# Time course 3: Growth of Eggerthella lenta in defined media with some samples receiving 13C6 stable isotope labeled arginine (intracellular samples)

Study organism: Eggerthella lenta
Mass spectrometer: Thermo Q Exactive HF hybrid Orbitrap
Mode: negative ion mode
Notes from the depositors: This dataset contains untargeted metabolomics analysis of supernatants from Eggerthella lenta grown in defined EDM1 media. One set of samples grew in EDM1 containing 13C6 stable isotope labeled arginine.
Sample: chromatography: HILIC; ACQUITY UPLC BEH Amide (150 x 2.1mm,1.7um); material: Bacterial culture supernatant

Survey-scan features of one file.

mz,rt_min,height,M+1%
165.0751,8.14,7.4e3,-
196.9220,8.14,7.1e3,-
110.0248,8.14,7.0e3,-
91.0204,8.16,3.6e4,-
116.9968,8.16,1.3e4,-
453.8609,8.16,9.1e3,-
150.0019,8.16,8.1e3,-
115.9169,8.17,2.2e4,-
239.8716,8.17,9.9e3,-
92.0255,8.17,9.4e3,-
148.9102,8.17,8.5e3,-
138.0197,8.17,8.2e3,-
158.0785,8.17,8.0e3,-
163.9135,8.17,7.9e3,-
100.0405,8.17,7.3e3,-
226.9094,8.18,2.3e4,-
289.8857,8.18,1.3e4,-
96.0092,8.18,1.1e4,-
216.8761,8.18,1.0e4,-
174.8640,8.18,9.8e3,-
351.8681,8.18,9.8e3,-
318.8746,8.18,9.0e3,-
277.9064,8.18,7.4e3,-
213.0735,8.18,7.4e3,-
279.8568,8.18,7.1e3,-
105.0193,8.18,7.1e3,-
117.0750,8.18,7.0e3,-
115.9434,8.20,6.5e4,-
91.0195,8.20,4.9e4,-
100.9520,8.20,3.1e4,-
115.9162,8.20,2.9e4,-
116.9514,8.20,2.7e4,-
91.0004,8.20,1.9e4,-
203.0288,8.20,1.3e4,-
217.9760,8.20,1.2e4,-
146.9587,8.20,1.1e4,-
340.7963,8.20,8.8e3,-
91.0302,8.20,7.7e3,-
90.0278,8.20,7.1e3,-
186.0384,8.21,4.3e4,-
233.9361,8.21,3.5e4,-
231.9267,8.21,2.4e4,-
231.9973,8.21,1.7e4,-
274.8914,8.21,1.5e4,-
238.8703,8.21,1.5e4,-
234.8724,8.21,1.4e4,-
212.1309,8.21,1.4e4,-
231.9183,8.21,1.2e4,-
236.8706,8.21,1.0e4,-
311.8334,8.21,9.2e3,-
249.9423,8.21,8.8e3,-
143.9521,8.21,7.9e3,-
138.9707,8.22,2.2e4,-
113.0076,8.22,2.0e4,-
135.0107,8.22,1.7e4,-
196.8534,8.26,1.3e4,-
236.8876,8.26,7.6e3,-
136.9098,8.27,2.1e4,-
185.9159,8.27,7.9e3,-
124.0403,8.27,7.0e3,-
325.8445,8.28,1.4e4,-
240.8710,8.29,2.0e4,-
146.9590,8.29,1.1e4,-
540.8219,8.29,8.5e3,-
173.8854,8.29,7.6e3,-
115.9267,8.31,2.2e4,-
231.8657,8.31,1.3e4,-
115.9281,8.31,1.2e4,-
92.9290,8.31,9.8e3,-
146.9347,8.32,2.0e4,-
116.9317,8.33,2.4e4,-
186.9341,8.33,2.1e4,-
340.7966,8.33,7.7e3,-
214.0808,8.33,6.8e3,-
91.0191,8.36,3.8e4,-
231.9944,8.36,1.2e4,-
212.0634,8.36,8.3e3,-
100.0405,8.36,7.2e3,-
404.1049,8.37,1.6e4,-
387.1149,8.38,3.0e4,-
142.9442,8.38,9.7e3,-
455.1027,8.38,8.9e3,-
173.9223,8.38,8.3e3,-
138.9070,8.38,7.8e3,-
98.9392,8.39,6.9e4,-
136.8631,8.39,3.3e4,-
367.9068,8.39,3.1e4,-
316.8748,8.39,1.5e4,-
231.9986,8.39,1.4e4,-
212.1336,8.39,1.3e4,-
300.9201,8.39,1.1e4,-
401.9262,8.39,7.0e3,-
231.8701,8.41,1.5e4,-
159.0663,8.41,9.0e3,-
339.8389,8.41,8.8e3,-
384.8972,8.41,8.6e3,-
186.1137,8.41,7.6e3,-
100.9368,8.42,1.4e4,-
349.8676,8.43,2.1e4,-
137.0357,8.43,2.1e4,-
